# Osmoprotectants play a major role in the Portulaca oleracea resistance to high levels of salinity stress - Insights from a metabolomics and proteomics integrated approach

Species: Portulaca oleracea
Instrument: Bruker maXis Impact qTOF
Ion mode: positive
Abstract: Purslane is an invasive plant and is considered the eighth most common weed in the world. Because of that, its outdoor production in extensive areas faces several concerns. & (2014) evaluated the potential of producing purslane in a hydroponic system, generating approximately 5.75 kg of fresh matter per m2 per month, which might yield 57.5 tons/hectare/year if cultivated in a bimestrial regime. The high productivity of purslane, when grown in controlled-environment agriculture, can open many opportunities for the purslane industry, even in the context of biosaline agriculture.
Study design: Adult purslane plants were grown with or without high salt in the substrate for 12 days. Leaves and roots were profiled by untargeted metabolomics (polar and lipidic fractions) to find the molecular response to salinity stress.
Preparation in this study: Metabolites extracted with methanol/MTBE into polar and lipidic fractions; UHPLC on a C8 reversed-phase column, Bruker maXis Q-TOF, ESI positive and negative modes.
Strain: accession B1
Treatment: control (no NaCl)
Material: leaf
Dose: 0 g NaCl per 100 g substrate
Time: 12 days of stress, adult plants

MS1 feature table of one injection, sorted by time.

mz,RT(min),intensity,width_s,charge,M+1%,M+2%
304.897,3.94,1.6e3,47,-,-,-
471.795,3.94,1.2e3,2,-,-,-
623.033,3.95,9.4e2,29,-,-,-
299.260,3.95,8.1e2,8,-,-,-
307.300,3.96,1.2e3,11,-,-,-
502.339,3.96,9.2e2,9,-,-,-
483.382,3.96,1.1e3,9,-,-,-
1070.769,3.96,1.0e3,9,-,-,-
306.895,3.96,9.2e2,5,-,-,-
842.641,3.96,8.2e2,9,-,-,-
836.277,3.96,8.1e2,4,-,-,-
467.351,3.97,1.5e3,10,-,-,-
378.901,3.97,9.9e2,5,-,-,-
700.844,3.97,9.6e2,10,-,-,-
681.833,3.97,8.5e2,7,-,-,-
486.364,3.98,1.3e3,15,-,-,-
810.598,3.98,1.1e3,15,-,-,-
938.574,3.98,9.5e2,7,-,-,-
1042.251,3.98,9.2e2,14,-,-,-
289.289,3.98,8.7e2,3,-,-,-
345.133,4.00,1.0e3,5,-,-,-
837.557,4.00,9.7e2,9,-,-,-
937.571,4.01,1.8e3,6,-,-,-
354.286,4.01,1.3e3,8,-,-,-
681.495,4.01,1.0e3,8,-,-,-
781.563,4.01,8.6e2,6,-,-,-
797.247,4.01,8.4e2,5,-,-,-
841.651,4.01,8.2e2,7,-,-,-
353.267,4.01,7.8e2,8,-,-,-
868.124,4.02,1.2e3,45,-,-,-
821.546,4.03,8.8e2,7,1,67,-
634.533,4.03,8.4e2,7,-,-,-
719.857,4.03,8.3e2,6,-,-,-
777.898,4.04,1.1e3,8,-,-,-
925.663,4.06,9.5e2,3,-,-,-
322.917,4.06,9.0e2,5,-,-,-
700.511,4.06,8.5e2,6,-,-,-
664.471,4.06,8.4e2,2,-,-,-
661.816,4.06,8.4e2,7,-,-,-
720.546,4.07,1.3e3,11,-,-,-
654.604,4.07,1.1e3,7,-,-,-
939.686,4.07,1.0e3,7,1,82,-
974.617,4.07,8.0e2,6,-,-,-
739.204,4.07,8.0e2,12,-,-,-
856.620,4.08,1.2e3,10,-,-,-
816.930,4.08,1.2e3,15,-,-,-
757.562,4.08,8.3e2,6,-,-,-
906.629,4.09,9.1e2,8,-,-,-
299.260,4.10,1.1e3,4,-,-,-
615.500,4.10,9.8e2,6,-,-,-
762.504,4.10,9.3e2,8,-,-,-
740.523,4.11,1.4e3,10,1,47,-
662.149,4.11,8.2e2,5,-,-,-
526.432,4.11,7.9e2,6,-,-,-
372.320,4.11,1.2e3,140,-,-,-
490.861,4.11,8.0e2,8,-,-,-
938.680,4.12,1.4e3,10,-,-,-
797.581,4.12,1.2e3,8,-,-,-
781.061,4.12,1.1e3,13,-,-,-
372.886,4.12,8.3e2,3,-,-,-
436.279,4.13,1.3e3,35,-,-,-
353.268,4.13,9.3e2,4,-,-,-
839.103,4.13,8.5e2,6,-,-,-
754.554,4.13,7.9e2,6,-,-,-
388.255,4.16,1.2e3,37,-,-,-
855.959,4.16,9.9e2,5,-,-,-
821.590,4.16,9.8e2,8,-,-,-
371.229,4.16,9.6e2,13,-,-,-
751.539,4.16,9.4e2,17,-,-,-
430.914,4.16,9.6e2,5,-,-,-
753.551,4.17,1.6e3,10,-,-,-
799.546,4.17,1.3e3,12,-,-,-
509.398,4.18,1.2e3,8,-,-,-
493.425,4.19,1.7e3,9,1,51,-
971.657,4.19,1.1e3,9,-,-,-
433.332,4.19,8.6e2,12,-,-,-
907.525,4.21,1.2e3,11,1,74,-
965.699,4.21,1.4e3,9,-,-,-
810.083,4.21,1.1e3,26,-,-,-
409.404,4.22,1.0e3,5,-,-,-
300.896,4.22,9.7e2,21,-,-,-
486.308,4.23,1.2e3,14,-,-,-
801.659,4.23,8.2e2,8,-,-,-
913.666,4.24,1.2e3,11,-,-,-
778.235,4.24,9.8e2,8,-,-,-
526.433,4.24,9.2e2,5,-,-,-
835.943,4.24,8.4e2,5,-,-,-
966.704,4.25,9.1e2,7,-,-,-
324.154,4.26,8.9e2,11,-,-,-
905.581,4.26,8.7e2,7,-,-,-
430.914,4.26,8.5e2,8,-,-,-
397.274,4.26,8.3e2,13,-,-,-
766.538,4.26,8.0e2,4,-,-,-
315.157,4.27,1.3e3,77,-,-,-
409.387,4.27,9.2e2,4,-,-,-
875.304,4.27,7.8e2,3,-,-,-
461.364,4.28,1.3e3,8,-,-,-
495.834,4.28,1.2e3,13,-,-,-
505.856,4.28,1.2e3,53,-,-,-
306.895,4.28,9.1e2,20,-,-,-
336.929,4.28,8.4e2,12,-,-,-
623.456,4.28,8.2e2,10,-,-,-
776.618,4.28,8.0e2,6,-,-,-
819.583,4.29,1.3e3,19,-,-,-
815.639,4.29,9.9e2,16,-,-,-
550.630,4.30,9.7e2,24,-,-,-
877.574,4.30,8.4e2,12,-,-,-
325.202,4.31,8.6e2,11,-,-,-
796.544,4.31,1.6e3,9,-,-,-
798.603,4.31,1.1e3,12,-,-,-
746.589,4.31,8.9e2,4,-,-,-
876.573,4.32,1.2e3,16,-,-,-
531.854,4.32,1.0e3,9,-,-,-
800.652,4.32,1.0e3,3,-,-,-
816.598,4.32,8.8e2,13,-,-,-
331.924,4.32,8.2e2,20,-,-,-
513.845,4.32,8.2e2,3,-,-,-
297.879,4.33,1.2e3,22,-,-,-
453.785,4.33,1.2e3,13,-,-,-
299.259,4.33,9.4e2,7,-,-,-
490.861,4.33,9.2e2,7,-,-,-
604.837,4.33,9.0e2,4,-,-,-
700.845,4.34,1.1e3,22,-,-,-
835.567,4.34,1.1e3,16,-,-,-
424.897,4.34,1.1e3,42,-,-,-
824.560,4.34,1.1e3,17,1,72,-
790.615,4.34,8.8e2,10,-,-,-
778.566,4.34,8.4e2,7,-,-,-
739.873,4.35,8.4e2,4,-,-,-
720.528,4.35,8.1e2,6,-,-,-
835.940,4.35,8.1e2,3,-,-,-
777.900,4.36,1.3e3,19,-,-,-
739.540,4.36,1.4e3,39,-,-,-
746.598,4.36,1.1e3,14,-,-,-
486.307,4.36,9.6e2,12,-,-,-
1100.293,4.36,8.7e2,9,-,-,-
766.542,4.36,8.1e2,2,-,-,-
345.144,4.36,8.0e2,7,-,-,-
523.865,4.37,1.5e3,10,-,-,-
944.561,4.37,1.5e3,17,1,77,-
492.840,4.37,7.8e2,7,-,-,-
810.590,4.38,1.1e3,23,-,-,-
661.816,4.38,8.0e2,8,-,-,-
781.061,4.39,9.9e2,2,-,-,-
299.162,4.39,8.1e2,5,-,-,-
718.778,4.39,7.8e2,3,-,-,-
372.890,4.40,8.2e2,6,-,-,-
759.570,4.41,1.2e3,19,-,-,-
716.597,4.41,1.5e3,10,1,56,-
430.914,4.41,1.1e3,6,-,-,-
654.333,4.41,8.7e2,8,-,-,-
471.441,4.41,8.3e2,7,-,-,-
397.272,4.41,8.0e2,4,-,-,-
954.567,4.42,8.3e2,7,-,-,-
984.209,4.43,1.2e3,46,-,-,-
817.265,4.43,9.9e2,21,-,-,-
324.154,4.43,9.2e2,9,-,-,-
1041.749,4.43,8.5e2,17,-,-,-
300.897,4.44,1.0e3,11,-,-,-
797.248,4.44,8.5e2,20,-,-,-
953.564,4.45,1.5e3,8,-,-,-
804.599,4.45,1.2e3,17,-,-,-
836.611,4.45,9.7e2,9,-,-,-
814.636,4.46,1.2e3,33,-,-,-
493.426,4.46,1.2e3,8,-,-,-
436.279,4.46,1.2e3,51,-,-,-
748.588,4.46,1.0e3,11,-,-,-
345.138,4.47,9.1e2,5,-,-,-
835.942,4.47,8.0e2,5,-,-,-
816.929,4.50,1.3e3,20,-,-,-
331.924,4.50,8.9e2,7,-,-,-
397.273,4.50,8.2e2,7,-,-,-
803.596,4.51,1.2e3,15,-,-,-
914.000,4.51,7.8e2,7,-,-,-
781.061,4.51,7.8e2,7,-,-,-
1013.229,4.51,1.2e3,44,-,-,-
739.873,4.51,9.9e2,4,-,-,-
700.510,4.51,8.7e2,29,-,-,-
1042.252,4.52,1.0e3,20,-,-,-
295.300,4.52,1.0e3,8,-,-,-
823.559,4.52,9.6e2,11,-,-,-
810.081,4.52,8.7e2,8,-,-,-
830.674,4.54,1.7e3,11,1,72,-
807.590,4.54,1.5e3,14,-,-,-
477.448,4.54,1.1e3,7,-,-,-
778.569,4.54,1.1e3,38,-,-,-
431.243,4.54,1.0e3,37,-,-,-
751.538,4.55,1.1e3,22,2,87,-
812.619,4.55,1.1e3,12,-,-,-
909.540,4.55,9.4e2,7,-,-,-
681.833,4.56,1.1e3,6,-,-,-
512.483,4.56,1.0e3,10,-,-,-
777.901,4.56,9.5e2,9,-,-,-
1070.767,4.56,9.3e2,12,-,-,-
708.516,4.56,8.2e2,4,-,-,-
797.916,4.56,1.6e3,13,-,-,-
868.627,4.56,9.5e2,12,-,-,-
524.867,4.57,8.4e2,3,-,-,-
955.187,4.58,1.2e3,58,-,-,-
1342.929,4.58,8.8e2,7,-,-,-
